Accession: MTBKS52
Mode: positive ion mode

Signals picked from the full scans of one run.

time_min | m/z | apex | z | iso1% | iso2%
7.07 | 143.961 | 1.6e1 | - | - | -
7.07 | 159.969 | 1.5e1 | - | - | -
7.08 | 145.936 | 1.6e1 | - | - | -
7.09 | 133.103 | 2.1e1 | - | - | -
7.10 | 712.232 | 4.1e1 | - | - | -
7.10 | 712.389 | 4.1e1 | - | - | -
7.10 | 346.263 | 3.4e1 | - | - | -
7.11 | 294.221 | 6.3e1 | - | - | -
7.11 | 266.064 | 5.3e1 | - | - | -
7.11 | 112.959 | 1.6e1 | - | - | -
7.12 | 385.160 | 5.6e1 | - | - | -
7.14 | 158.003 | 1.9e1 | - | - | -
7.15 | 384.162 | 2.3e1 | - | - | -
7.15 | 424.160 | 1.6e1 | - | - | -
7.15 | 708.387 | 1.5e1 | - | - | -
7.15 | 139.994 | 1.5e1 | - | - | -
7.17 | 177.128 | 3.0e1 | - | - | -
7.18 | 384.172 | 1.8e1 | - | - | -
7.19 | 307.092 | 3.4e1 | - | - | -
7.19 | 159.973 | 1.7e1 | - | - | -
7.19 | 111.520 | 1.2e1 | - | - | -
7.20 | 266.064 | 7.1e1 | - | - | -
7.20 | 374.298 | 5.1e1 | - | - | -
7.20 | 257.197 | 3.7e1 | - | - | -
7.20 | 111.987 | 2.0e1 | - | - | -
7.20 | 382.153 | 1.6e1 | - | - | -
7.20 | 712.399 | 6.6e1 | - | - | -
7.20 | 385.165 | 6.0e1 | - | - | -
7.20 | 235.174 | 3.7e1 | - | - | -
7.21 | 505.357 | 3.1e1 | - | - | -
7.21 | 133.102 | 2.6e1 | - | - | -
7.21 | 716.392 | 2.2e1 | - | - | -
7.21 | 621.445 | 1.9e1 | - | - | -
7.21 | 682.429 | 1.5e1 | - | - | -
7.21 | 362.148 | 1.3e1 | - | - | -
7.22 | 159.121 | 4.5e1 | - | - | -
7.23 | 528.169 | 4.4e1 | - | - | -
7.23 | 360.281 | 4.4e1 | - | - | -
7.23 | 424.165 | 1.9e1 | - | - | -
7.26 | 114.971 | 1.3e1 | - | - | -
7.27 | 497.149 | 4.4e1 | - | - | -
7.27 | 143.962 | 1.4e1 | - | - | -
7.28 | 675.251 | 1.8e1 | - | - | -
7.29 | 100.510 | 1.8e1 | - | - | -
7.30 | 661.298 | 2.7e1 | - | - | -
7.31 | 145.931 | 2.0e1 | - | - | -
7.32 | 186.959 | 4.7e1 | - | - | -
7.33 | 529.173 | 1.2e1 | - | - | -
7.34 | 102.093 | 1.8e1 | - | - | -
7.35 | 331.080 | 1.5e1 | - | - | -
7.36 | 182.987 | 2.0e1 | - | - | -
7.37 | 113.969 | 5.5e1 | - | - | -
7.37 | 1461.945 | 1.9e1 | - | - | -
7.38 | 159.965 | 1.3e1 | - | - | -
7.39 | 130.969 | 5.9e1 | - | - | -
7.42 | 111.985 | 2.7e1 | - | - | -
7.42 | 110.020 | 2.5e1 | - | - | -
7.42 | 100.510 | 1.8e1 | - | - | -
7.42 | 154.995 | 2.0e1 | - | - | -
7.43 | 115.962 | 1.9e1 | - | - | -
7.44 | 158.008 | 1.5e1 | - | - | -
7.45 | 110.021 | 2.7e1 | - | - | -
7.45 | 145.931 | 1.3e1 | - | - | -
7.46 | 186.962 | 4.3e1 | - | - | -
7.47 | 147.119 | 2.9e1 | - | - | -
7.47 | 401.183 | 2.1e1 | - | - | -
7.48 | 165.133 | 4.1e1 | - | - | -
7.48 | 396.234 | 3.0e1 | - | - | -
7.48 | 102.092 | 1.4e1 | - | - | -
7.51 | 296.238 | 7.1e1 | - | - | -
7.51 | 716.424 | 5.7e1 | - | - | -
7.51 | 147.116 | 2.9e1 | - | - | -
7.52 | 354.241 | 5.1e1 | - | - | -
7.53 | 362.292 | 3.6e1 | - | - | -
7.53 | 159.119 | 3.3e1 | - | - | -
7.53 | 158.004 | 1.5e1 | - | - | -
7.53 | 278.226 | 4.8e1 | - | - | -
7.53 | 712.410 | 1.5e1 | - | - | -
7.53 | 102.096 | 1.4e1 | - | - | -
7.54 | 607.480 | 1.5e1 | - | - | -
7.55 | 362.298 | 3.3e1 | - | - | -
7.56 | 376.311 | 4.1e1 | - | - | -
7.56 | 367.163 | 2.7e1 | - | - | -
7.56 | 139.990 | 1.6e1 | - | - | -
7.57 | 186.957 | 3.2e1 | - | - | -
7.58 | 612.311 | 5.0e1 | - | - | -
7.58 | 323.088 | 2.5e1 | - | - | -
7.58 | 615.329 | 2.0e1 | - | - | -
7.58 | 386.180 | 1.9e1 | - | - | -
7.58 | 1098.554 | 1.5e1 | - | - | -
7.58 | 123.120 | 1.3e1 | - | - | -
7.59 | 165.130 | 5.8e1 | 1 | 15 | -
7.59 | 213.155 | 4.7e1 | - | - | -
7.59 | 613.317 | 3.9e1 | - | - | -
7.59 | 283.074 | 1.8e1 | - | - | -
7.59 | 147.116 | 5.4e1 | - | - | -
7.60 | 389.172 | 3.5e1 | - | - | -
7.61 | 111.987 | 1.8e1 | - | - | -
7.62 | 602.329 | 2.4e1 | - | - | -
7.62 | 297.238 | 1.8e1 | - | - | -
